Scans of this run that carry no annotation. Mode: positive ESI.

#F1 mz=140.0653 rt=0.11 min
80.9942 ... 2; 81.0574 ... 3; 94.9761 ... 3; 96.0774 ... 44; 97.9395 ... 3; 102.0585 ... 4; 111.9662 ... 4; 112.0885 ... 5; 112.1108 ... 4; 140.0681 ... 100

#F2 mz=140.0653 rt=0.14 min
52.9994 ... 34; 56.9407 ... 14; 67.0519 ... 21; 72.9367 ... 20; 81.0532 ... 70; 86.0595 ... 14; 96.0783 ... 100; 101.0439 ... 18; 122.9460 ... 27; 140.0682 ... 53

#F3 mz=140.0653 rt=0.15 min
52.9505 ... 8; 55.0392 ... 76; 55.9328 ... 36; 56.9421 ... 43; 58.0632 ... 38; 58.9037 ... 27; 68.0473 ... 100; 106.9466 ... 50

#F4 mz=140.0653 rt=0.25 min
53.0010 ... 4; 56.9641 ... 4; 72.0785 ... 8; 81.0576 ... 4; 84.9635 ... 7; 92.0488 ... 2; 96.0785 ... 52; 97.0806 ... 5; 140.0677 ... 100

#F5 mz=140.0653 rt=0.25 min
55.9325 ... 37; 56.9674 ... 46; 71.0722 ... 40; 81.0555 ... 52; 96.0791 ... 84; 96.9213 ... 100; 97.0821 ... 50; 113.9604 ... 31; 114.9668 ... 90; 140.0688 ... 31

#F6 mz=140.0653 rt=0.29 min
52.9992 ... 48; 55.9318 ... 21; 56.9645 ... 17; 70.9557 ... 24; 81.0538 ... 28; 96.0770 ... 100; 96.9945 ... 22; 111.0613 ... 33; 122.9508 ... 18; 140.0677 ... 24

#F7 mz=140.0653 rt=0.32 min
52.9983 ... 5; 55.9322 ... 32; 70.0666 ... 17; 73.0267 ... 20; 81.0548 ... 64; 82.0631 ... 29; 93.0521 ... 18; 96.0823 ... 100; 114.9485 ... 20

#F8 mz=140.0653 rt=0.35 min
52.9989 ... 26; 80.9958 ... 8; 81.0474 ... 20; 83.0054 ... 5; 96.0786 ... 100; 97.0809 ... 3; 97.9697 ... 6; 114.9442 ... 4; 122.0739 ... 8; 123.0727 ... 4

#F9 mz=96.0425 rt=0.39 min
54.0316 ... 49; 54.9719 ... 42; 55.0432 ... 63; 55.9211 ... 32; 56.0381 ... 53; 67.0320 ... 85; 68.0372 ... 100; 70.0532 ... 35; 80.0385 ... 66; 82.0469 ... 45

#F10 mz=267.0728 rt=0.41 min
155.0099 ... 12; 164.1174 ... 26; 176.0368 ... 25; 180.1194 ... 12; 183.1376 ... 11; 203.0650 ... 100; 204.0683 ... 30; 211.0000 ... 10; 240.0155 ... 13; 243.9448 ... 19

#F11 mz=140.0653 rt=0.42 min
52.9893 ... 26; 55.0060 ... 30; 70.0486 ... 32; 81.0456 ... 37; 83.0589 ... 45; 94.0577 ... 12; 96.0646 ... 100; 111.9640 ... 10; 122.0418 ... 6; 122.9028 ... 16

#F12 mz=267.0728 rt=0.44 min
129.0398 ... 34; 176.0355 ... 19; 195.0199 ... 53; 203.0558 ... 49; 205.0778 ... 52; 223.0494 ... 71; 250.0872 ... 100

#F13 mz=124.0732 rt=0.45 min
55.9221 ... 100; 70.0513 ... 42; 71.0507 ... 29; 81.0437 ... 25; 83.0462 ... 48; 96.9234 ... 25; 96.9470 ... 47; 97.0595 ... 19; 98.9471 ... 30; 112.0159 ... 30

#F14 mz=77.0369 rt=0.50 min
49.9905 ... 18; 51.0112 ... 100; 52.0141 ... 21; 53.0253 ... 25

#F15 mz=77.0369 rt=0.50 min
50.0035 ... 44; 51.0121 ... 100; 53.0258 ... 66; 63.9855 ... 20

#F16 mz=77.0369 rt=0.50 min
50.0037 ... 100; 50.9983 ... 23; 51.0131 ... 78; 63.9866 ... 13

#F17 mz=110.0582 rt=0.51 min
55.0430 ... 35; 55.9226 ... 100; 56.0402 ... 32; 65.0253 ... 28; 66.0221 ... 66; 67.0289 ... 26; 67.9240 ... 41; 67.9984 ... 34; 80.0378 ... 56; 95.0433 ... 25

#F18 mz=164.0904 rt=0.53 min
77.0253 ... 27; 81.0219 ... 23; 96.0678 ... 33; 97.0633 ... 44; 110.0842 ... 23; 120.9365 ... 21; 121.0518 ... 62; 137.0559 ... 100; 148.0425 ... 17; 148.0997 ... 48

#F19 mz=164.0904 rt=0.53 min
80.0331 ... 46; 108.0287 ... 56; 119.0202 ... 29; 120.0290 ... 39; 121.0348 ... 53; 121.0476 ... 32; 136.0977 ... 31; 137.0549 ... 100; 149.0518 ... 41; 162.0607 ... 29

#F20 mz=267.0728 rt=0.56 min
94.0549 ... 48; 168.0865 ... 22; 175.0337 ... 15; 202.9796 ... 23; 203.0637 ... 52; 206.0765 ... 19; 225.0158 ... 100; 226.0204 ... 28; 227.0464 ... 27; 252.1129 ... 15

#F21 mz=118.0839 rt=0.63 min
59.0615 ... 71; 62.9695 ... 16; 63.9126 ... 10; 65.0302 ... 8; 77.0258 ... 78; 91.0418 ... 100; 92.0364 ... 9; 92.8855 ... 14; 93.0572 ... 66; 103.0401 ... 60

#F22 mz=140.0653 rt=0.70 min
52.9898 ... 11; 69.0579 ... 8; 80.9828 ... 6; 84.0642 ... 6; 84.9975 ... 14; 85.0268 ... 34; 86.0836 ... 15; 96.0659 ... 100; 97.0682 ... 9; 113.0926 ... 16

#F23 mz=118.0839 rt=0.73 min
52.0092 ... 17; 58.0568 ... 93; 59.0647 ... 100; 60.0667 ... 20; 65.0313 ... 25; 66.0267 ... 23; 77.0294 ... 98; 91.0425 ... 38; 94.0296 ... 59; 103.0441 ... 32

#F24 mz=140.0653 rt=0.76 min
56.9300 ... 16; 68.0310 ... 21; 80.9753 ... 28; 85.0220 ... 40; 96.0594 ... 100; 97.0486 ... 23; 98.0572 ... 30; 98.0748 ... 19; 110.0603 ... 22; 117.0381 ... 18

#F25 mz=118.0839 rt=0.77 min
51.0077 ... 32; 52.0034 ... 7; 55.9177 ... 7; 58.0499 ... 100; 59.0533 ... 10; 65.0238 ... 16; 66.0163 ... 7; 66.0271 ... 6; 67.0138 ... 24; 77.0205 ... 22

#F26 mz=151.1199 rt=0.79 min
65.0191 ... 36; 68.0291 ... 26; 95.0392 ... 33; 109.0531 ... 100; 110.0604 ... 84; 123.0717 ... 28; 124.0482 ... 23; 134.0351 ... 26; 136.0846 ... 23; 138.0590 ... 23

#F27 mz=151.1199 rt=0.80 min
67.0257 ... 19; 67.0349 ... 18; 68.0289 ... 32; 80.0299 ... 30; 91.0333 ... 27; 95.0392 ... 21; 109.0542 ... 100; 110.0630 ... 75; 121.0529 ... 25; 135.0682 ... 20

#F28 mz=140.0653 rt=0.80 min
54.0135 ... 94; 55.0366 ... 46; 56.0295 ... 70; 56.9435 ... 75; 63.9990 ... 36; 68.0395 ... 56; 69.0128 ... 62; 77.0175 ... 100; 80.0059 ... 74; 115.0288 ... 49

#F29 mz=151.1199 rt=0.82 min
65.0176 ... 45; 70.0436 ... 40; 80.0315 ... 28; 95.0377 ... 38; 96.0242 ... 39; 108.0423 ... 35; 109.0256 ... 42; 109.0511 ... 100; 110.0368 ... 60; 134.0387 ... 45

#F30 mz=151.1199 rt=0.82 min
53.0176 ... 51; 67.9578 ... 57; 93.0463 ... 40; 96.0477 ... 41; 96.0574 ... 100; 109.0291 ... 68; 109.0535 ... 57; 110.0618 ... 90; 123.0680 ... 50; 133.0532 ... 68

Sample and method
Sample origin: Antarctic bacteria
Instrument: Agilent QTOF
Treatment: sodium nitroprusside (SNP)
Study: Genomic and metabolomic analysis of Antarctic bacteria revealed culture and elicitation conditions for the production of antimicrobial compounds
